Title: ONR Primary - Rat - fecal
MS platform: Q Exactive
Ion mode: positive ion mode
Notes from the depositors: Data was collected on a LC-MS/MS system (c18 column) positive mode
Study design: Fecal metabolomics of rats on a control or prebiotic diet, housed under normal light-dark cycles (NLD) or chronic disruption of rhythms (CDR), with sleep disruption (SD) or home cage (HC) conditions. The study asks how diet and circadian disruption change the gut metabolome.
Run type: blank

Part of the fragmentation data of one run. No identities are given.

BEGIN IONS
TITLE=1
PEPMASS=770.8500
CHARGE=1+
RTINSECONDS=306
51.053 4
56.078 4
56.080 4
61.999 4
70.021 4
83.073 4
90.976 58
104.865 4
158.964 57
185.897 5
226.951 100
259.116 4
276.342 5
328.772 4
362.926 5
383.689 5
533.323 4
END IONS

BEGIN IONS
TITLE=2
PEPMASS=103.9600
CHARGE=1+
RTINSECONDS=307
53.017 3
58.066 5
60.045 5
60.081 31
61.040 9
62.929 100
66.914 3
END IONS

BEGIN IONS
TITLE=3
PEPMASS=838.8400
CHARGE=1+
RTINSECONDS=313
90.977 47
138.152 5
155.886 5
158.964 49
192.988 6
226.952 100
330.673 7
348.368 6
800.530 8
END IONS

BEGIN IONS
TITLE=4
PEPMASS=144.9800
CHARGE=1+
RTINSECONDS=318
62.929 16
103.955 15
121.966 100
122.970 1
144.982 7
END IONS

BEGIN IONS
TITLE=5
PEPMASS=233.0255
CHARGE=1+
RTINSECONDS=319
87.977 53
99.907 6
104.008 100
105.004 12
126.087 5
147.014 32
174.128 8
210.899 6
END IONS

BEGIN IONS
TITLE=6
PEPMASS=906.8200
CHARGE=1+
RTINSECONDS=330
75.072 6
86.951 5
90.977 37
92.032 7
158.964 48
226.952 100
239.984 8
322.139 7
362.927 10
733.185 9
831.667 8
END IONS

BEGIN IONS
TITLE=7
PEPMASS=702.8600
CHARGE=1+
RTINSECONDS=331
56.921 2
88.965 2
90.977 75
108.989 2
136.085 3
158.964 79
198.997 3
226.952 100
281.940 2
294.938 4
362.927 10
END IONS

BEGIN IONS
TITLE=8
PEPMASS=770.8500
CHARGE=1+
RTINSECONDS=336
63.086 2
90.977 54
119.880 3
158.964 53
177.833 3
226.930 4
226.952 100
294.938 3
362.926 14
461.184 3
733.756 4
END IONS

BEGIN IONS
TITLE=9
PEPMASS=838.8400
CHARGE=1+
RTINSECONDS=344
58.984 6
62.930 5
65.025 5
66.962 6
78.924 5
90.977 39
153.027 6
154.922 6
158.964 69
226.952 100
362.926 27
430.915 10
600.166 7
END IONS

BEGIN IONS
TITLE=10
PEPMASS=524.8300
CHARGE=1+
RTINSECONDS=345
64.978 23
90.977 7
123.879 5
184.889 100
200.152 6
225.087 6
252.876 60
271.152 6
275.815 6
320.864 26
403.754 6
END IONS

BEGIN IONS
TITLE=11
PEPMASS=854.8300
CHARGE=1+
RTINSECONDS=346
64.978 28
91.910 6
139.129 4
158.964 7
174.953 100
200.952 54
204.996 5
226.952 9
242.940 25
310.928 33
315.768 5
378.915 27
382.031 4
501.156 4
END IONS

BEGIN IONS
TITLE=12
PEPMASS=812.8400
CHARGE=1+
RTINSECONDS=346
54.984 2
64.978 44
85.924 2
90.055 2
90.977 4
153.982 2
158.964 4
166.137 2
168.139 2
200.952 100
206.969 3
226.952 3
336.928 22
352.262 2
509.245 3
575.657 3
645.331 2
775.340 3
END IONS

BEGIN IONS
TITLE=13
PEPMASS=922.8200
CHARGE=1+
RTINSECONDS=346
64.978 28
90.977 19
120.860 4
152.001 5
158.964 7
174.953 100
200.952 62
226.953 7
242.941 28
278.951 5
310.927 44
378.916 24
491.361 5
674.928 6
END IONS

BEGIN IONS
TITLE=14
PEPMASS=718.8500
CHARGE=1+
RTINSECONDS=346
64.978 39
90.977 10
106.965 5
143.896 4
158.964 5
166.904 5
169.947 5
174.953 100
200.952 42
205.983 4
226.952 9
242.940 10
270.744 6
310.927 35
315.940 5
375.900 5
378.914 11
670.487 5
END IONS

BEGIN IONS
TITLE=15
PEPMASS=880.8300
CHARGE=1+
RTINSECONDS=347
64.978 46
67.037 2
90.977 14
158.964 9
200.952 100
208.211 3
226.952 4
259.890 2
336.927 30
404.912 6
579.316 3
END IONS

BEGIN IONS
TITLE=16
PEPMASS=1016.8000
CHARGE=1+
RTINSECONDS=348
64.978 43
82.003 4
90.977 25
158.964 22
184.952 4
200.952 100
226.952 15
244.905 4
264.153 4
320.799 4
336.927 17
466.653 4
510.679 4
566.073 4
675.627 4
855.648 4
915.086 4
919.455 4
END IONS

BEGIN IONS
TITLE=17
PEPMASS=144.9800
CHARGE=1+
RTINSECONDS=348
62.929 19
103.956 26
121.966 100
122.970 1
131.962 2
144.982 5
END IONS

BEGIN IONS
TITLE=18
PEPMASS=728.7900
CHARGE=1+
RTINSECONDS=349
64.978 8
184.889 88
200.952 8
252.876 100
320.862 51
364.233 7
388.852 27
456.838 7
670.241 7
END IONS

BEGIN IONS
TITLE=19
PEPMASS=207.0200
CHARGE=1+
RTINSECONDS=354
58.066 2
80.948 3
84.960 1
107.060 1
115.964 100
116.972 4
124.087 1
133.975 30
138.980 2
142.975 1
148.087 1
156.991 6
165.114 2
165.991 9
166.097 1
184.002 15
190.097 2
207.018 1
END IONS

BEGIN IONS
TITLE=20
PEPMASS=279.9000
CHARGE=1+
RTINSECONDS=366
54.957 3
64.978 100
79.888 4
90.977 24
149.023 6
229.904 6
238.874 6
243.144 4
253.881 16
255.879 10
256.884 16
END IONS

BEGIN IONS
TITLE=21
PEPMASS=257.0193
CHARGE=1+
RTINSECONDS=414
67.028 4
84.960 6
86.096 4
111.089 100
115.979 6
178.893 4
189.032 36
195.896 9
212.897 6
251.886 14
252.895 5
END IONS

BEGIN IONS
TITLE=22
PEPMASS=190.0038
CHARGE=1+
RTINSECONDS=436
56.898 5
107.906 9
116.839 5
126.880 6
130.025 7
139.982 10
143.928 6
148.977 56
149.941 11
166.943 18
166.988 100
167.977 9
END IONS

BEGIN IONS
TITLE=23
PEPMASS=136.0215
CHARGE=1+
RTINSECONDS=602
70.942 4
79.055 3
88.952 2
91.054 9
93.961 2
107.049 4
107.085 2
121.088 4
136.022 100
END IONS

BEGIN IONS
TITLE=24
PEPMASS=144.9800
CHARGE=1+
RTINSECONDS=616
62.930 16
100.112 2
103.956 12
121.966 100
122.019 3
122.970 1
144.982 7
END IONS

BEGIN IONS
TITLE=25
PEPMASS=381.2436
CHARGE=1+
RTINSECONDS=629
129.048 73
145.043 48
381.243 100
END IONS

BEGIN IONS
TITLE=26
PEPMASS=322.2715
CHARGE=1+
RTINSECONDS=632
91.054 45
169.919 4
184.889 5
185.889 16
191.990 3
198.128 16
322.272 100
END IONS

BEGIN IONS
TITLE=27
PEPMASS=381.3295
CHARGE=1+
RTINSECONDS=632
50.030 5
83.924 5
86.945 6
119.974 5
129.048 8
145.043 22
184.890 10
244.843 6
381.329 100
END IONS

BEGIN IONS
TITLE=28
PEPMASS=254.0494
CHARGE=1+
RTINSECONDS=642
72.093 7
82.907 6
85.029 10
151.012 11
152.007 29
194.018 9
195.013 100
195.138 10
END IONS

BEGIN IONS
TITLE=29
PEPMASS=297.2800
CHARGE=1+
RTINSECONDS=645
57.070 12
60.045 4
67.055 3
71.086 2
81.070 4
85.101 3
88.076 4
95.085 4
97.058 3
109.102 3
233.900 4
251.183 4
256.264 100
257.266 5
283.031 3
END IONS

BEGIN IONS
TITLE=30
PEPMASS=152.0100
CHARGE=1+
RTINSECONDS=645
87.004 10
88.004 100
89.002 10
95.085 5
97.010 33
97.926 5
98.007 8
100.014 10
100.916 5
109.101 7
110.071 6
111.020 21
113.963 6
115.964 21
133.975 21
138.980 8
140.021 7
END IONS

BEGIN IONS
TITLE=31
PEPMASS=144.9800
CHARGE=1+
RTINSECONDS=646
62.929 18
100.112 4
103.956 12
121.966 100
122.970 1
144.982 9
END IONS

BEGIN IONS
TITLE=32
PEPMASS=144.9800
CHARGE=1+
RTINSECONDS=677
62.929 15
80.940 1
103.956 11
116.972 2
118.967 2
120.965 3
121.966 100
122.969 1
144.982 7
END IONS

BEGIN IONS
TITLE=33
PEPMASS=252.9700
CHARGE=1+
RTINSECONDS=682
115.964 100
117.034 6
133.975 14
151.012 8
152.006 45
207.796 8
209.057 7
211.043 8
229.956 13
END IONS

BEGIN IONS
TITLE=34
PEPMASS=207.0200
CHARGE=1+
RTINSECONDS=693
74.938 1
84.946 2
84.960 3
115.964 100
116.972 5
133.975 32
138.980 2
142.975 1
156.991 7
165.991 8
184.002 13
207.017 1
END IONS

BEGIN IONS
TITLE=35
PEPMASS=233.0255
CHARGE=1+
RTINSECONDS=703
73.029 11
87.977 63
95.902 6
104.008 100
105.004 12
147.014 12
188.092 6
END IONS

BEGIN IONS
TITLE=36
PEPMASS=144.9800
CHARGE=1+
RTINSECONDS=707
62.929 18
103.956 17
121.966 100
122.970 1
144.982 6
END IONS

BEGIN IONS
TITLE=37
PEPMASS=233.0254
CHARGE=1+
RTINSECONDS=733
84.933 5
87.977 62
104.008 100
105.003 6
147.014 29
174.128 11
END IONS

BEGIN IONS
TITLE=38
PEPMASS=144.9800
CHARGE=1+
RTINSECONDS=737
62.929 18
103.956 15
121.966 100
122.970 1
144.982 7
END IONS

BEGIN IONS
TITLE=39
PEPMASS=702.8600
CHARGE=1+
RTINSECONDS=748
90.977 66
134.025 4
158.964 70
162.940 4
185.237 3
226.951 100
263.168 4
274.917 4
362.927 5
577.996 4
598.620 4
633.108 4
END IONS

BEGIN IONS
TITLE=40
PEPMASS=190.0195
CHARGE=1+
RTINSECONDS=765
55.005 5
87.977 66
104.008 100
107.967 8
149.023 8
149.931 6
END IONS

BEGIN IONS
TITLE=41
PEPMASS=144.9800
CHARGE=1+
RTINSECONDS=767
62.929 17
103.955 14
121.966 100
122.970 1
144.982 7
END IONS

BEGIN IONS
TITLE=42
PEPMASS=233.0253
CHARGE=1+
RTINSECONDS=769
87.977 44
104.008 100
105.003 8
122.128 6
147.014 26
174.127 10
END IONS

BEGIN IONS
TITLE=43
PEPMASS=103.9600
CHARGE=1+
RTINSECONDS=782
58.066 10
60.081 22
61.040 10
62.929 100
END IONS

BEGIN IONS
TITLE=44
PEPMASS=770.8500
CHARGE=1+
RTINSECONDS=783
68.089 4
85.954 4
90.977 47
158.964 57
226.952 100
277.154 5
310.290 5
357.065 5
470.790 5
605.517 6
END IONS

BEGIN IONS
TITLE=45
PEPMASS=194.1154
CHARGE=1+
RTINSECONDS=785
57.086 5
92.945 6
135.044 33
135.117 8
149.060 8
194.116 100
END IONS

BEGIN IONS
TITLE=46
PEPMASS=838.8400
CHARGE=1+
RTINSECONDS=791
67.961 5
90.977 34
158.964 54
193.886 8
226.952 100
350.157 7
360.361 7
362.926 11
525.795 7
604.064 7
629.192 7
END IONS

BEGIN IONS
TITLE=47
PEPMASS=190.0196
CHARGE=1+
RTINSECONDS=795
66.029 5
87.977 62
104.008 100
104.103 6
149.023 9
158.077 7
END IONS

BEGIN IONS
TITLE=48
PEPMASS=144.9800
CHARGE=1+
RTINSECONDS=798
62.929 16
103.955 13
121.966 100
122.970 1
144.982 7
END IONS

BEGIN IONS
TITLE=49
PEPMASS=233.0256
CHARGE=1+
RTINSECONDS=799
56.056 5
60.011 4
87.977 52
104.008 100
105.004 10
147.014 22
154.993 5
174.128 8
END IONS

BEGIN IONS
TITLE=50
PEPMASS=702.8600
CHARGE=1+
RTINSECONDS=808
71.013 2
90.977 59
99.069 3
101.974 3
158.964 68
226.952 100
257.864 3
294.938 5
315.254 3
362.928 13
END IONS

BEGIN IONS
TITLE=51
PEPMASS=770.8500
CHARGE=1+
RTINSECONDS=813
90.977 58
140.082 3
158.964 60
226.952 100
271.780 4
362.927 8
443.203 4
592.036 5
END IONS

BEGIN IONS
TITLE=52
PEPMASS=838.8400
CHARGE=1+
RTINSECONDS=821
52.029 3
55.941 3
58.997 3
59.078 3
78.051 3
90.977 46
158.964 51
226.930 4
226.952 100
362.926 20
431.831 4
468.442 4
499.297 3
END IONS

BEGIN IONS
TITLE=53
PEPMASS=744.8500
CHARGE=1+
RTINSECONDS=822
64.978 51
117.057 3
200.952 100
284.966 5
317.916 4
336.928 18
378.040 4
557.231 4
END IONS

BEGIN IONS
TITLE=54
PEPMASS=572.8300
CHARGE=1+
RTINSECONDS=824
64.978 100
90.977 11
147.014 5
174.822 4
200.952 79
END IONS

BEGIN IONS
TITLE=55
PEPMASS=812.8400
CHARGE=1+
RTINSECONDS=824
64.978 64
88.954 5
91.910 6
102.929 6
161.086 6
200.952 100
260.299 6
336.928 11
634.496 7
END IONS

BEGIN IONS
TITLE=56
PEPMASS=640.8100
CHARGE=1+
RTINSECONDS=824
64.978 83
76.944 6
77.969 6
90.976 8
93.107 6
158.965 7
159.881 8
175.171 6
200.952 100
210.070 6
226.951 10
299.335 7
311.106 6
311.772 7
435.042 7
527.905 9
530.777 7
532.670 8
END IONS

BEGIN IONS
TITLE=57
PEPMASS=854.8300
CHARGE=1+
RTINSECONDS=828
64.978 32
76.907 2
90.976 10
95.896 3
137.946 3
158.964 10
174.953 100
200.952 44
226.951 14
242.940 16
310.928 31
378.915 16
379.872 3
397.109 3
801.649 4
805.370 4
END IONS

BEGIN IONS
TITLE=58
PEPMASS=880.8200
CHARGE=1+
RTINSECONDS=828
64.978 43
90.977 21
158.964 11
200.952 100
226.952 16
265.742 2
336.926 20
404.915 3
END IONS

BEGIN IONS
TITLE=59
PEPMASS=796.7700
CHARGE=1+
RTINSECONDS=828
63.093 3
90.977 6
158.965 7
160.106 3
184.889 57
239.051 3
252.876 100
320.864 52
388.851 15
411.115 3
456.838 15
524.830 4
553.634 4
END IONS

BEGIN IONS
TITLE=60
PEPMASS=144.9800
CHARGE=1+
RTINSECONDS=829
62.929 16
103.956 19
121.966 100
122.970 1
131.961 1
144.982 6
END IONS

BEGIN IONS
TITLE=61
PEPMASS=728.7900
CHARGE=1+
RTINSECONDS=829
51.947 2
90.977 4
184.889 75
252.876 100
253.876 10
320.863 68
321.865 5
388.852 21
402.097 3
456.839 4
712.729 4
END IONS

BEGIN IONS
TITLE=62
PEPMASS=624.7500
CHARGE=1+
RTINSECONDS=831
50.921 3
56.004 3
62.974 3
80.948 67
85.085 4
90.977 98
158.964 73
216.923 72
226.951 100
248.146 4
350.781 5
352.897 9
377.206 5
END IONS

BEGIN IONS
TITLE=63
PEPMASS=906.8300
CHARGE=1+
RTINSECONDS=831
90.977 40
125.985 5
158.964 52
226.951 100
294.937 5
299.356 5
331.691 4
407.185 6
430.915 6
597.188 6
END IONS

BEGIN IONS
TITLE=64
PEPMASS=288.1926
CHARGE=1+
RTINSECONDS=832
80.948 1
83.061 21
90.977 3
124.087 30
148.087 2
165.114 100
166.098 8
166.117 3
231.124 2
END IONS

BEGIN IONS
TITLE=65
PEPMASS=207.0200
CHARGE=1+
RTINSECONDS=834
84.946 1
115.964 100
116.972 4
133.975 29
138.980 2
142.975 1
156.991 6
165.991 8
184.001 12
207.017 1
END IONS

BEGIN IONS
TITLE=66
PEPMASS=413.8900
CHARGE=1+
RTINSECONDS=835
64.978 40
80.948 12
90.977 100
158.964 31
226.951 9
237.890 5
310.206 6
387.855 6
END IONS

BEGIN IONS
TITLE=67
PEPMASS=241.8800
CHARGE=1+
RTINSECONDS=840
70.066 8
90.977 100
113.964 11
177.979 8
181.047 8
184.889 12
206.870 7
208.883 53
218.867 12
224.878 8
231.900 48
236.879 41
END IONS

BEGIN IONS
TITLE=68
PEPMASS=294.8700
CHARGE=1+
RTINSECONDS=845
53.962 5
53.996 6
80.948 54
90.977 100
115.964 33
126.955 7
133.974 8
158.964 11
169.145 7
213.114 9
229.957 9
237.114 10
247.968 9
253.881 12
254.141 24
END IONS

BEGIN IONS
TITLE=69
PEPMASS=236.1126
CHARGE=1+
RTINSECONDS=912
56.013 4
57.034 7
68.880 4
75.954 5
76.049 4
90.977 25
159.065 100
197.892 6
208.882 28
213.924 9
226.893 32
END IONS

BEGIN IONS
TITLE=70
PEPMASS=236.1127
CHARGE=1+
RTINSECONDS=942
55.944 4
57.034 7
58.014 4
90.977 29
98.122 5
159.065 100
160.069 5
201.229 5
208.884 11
213.923 8
226.894 23
END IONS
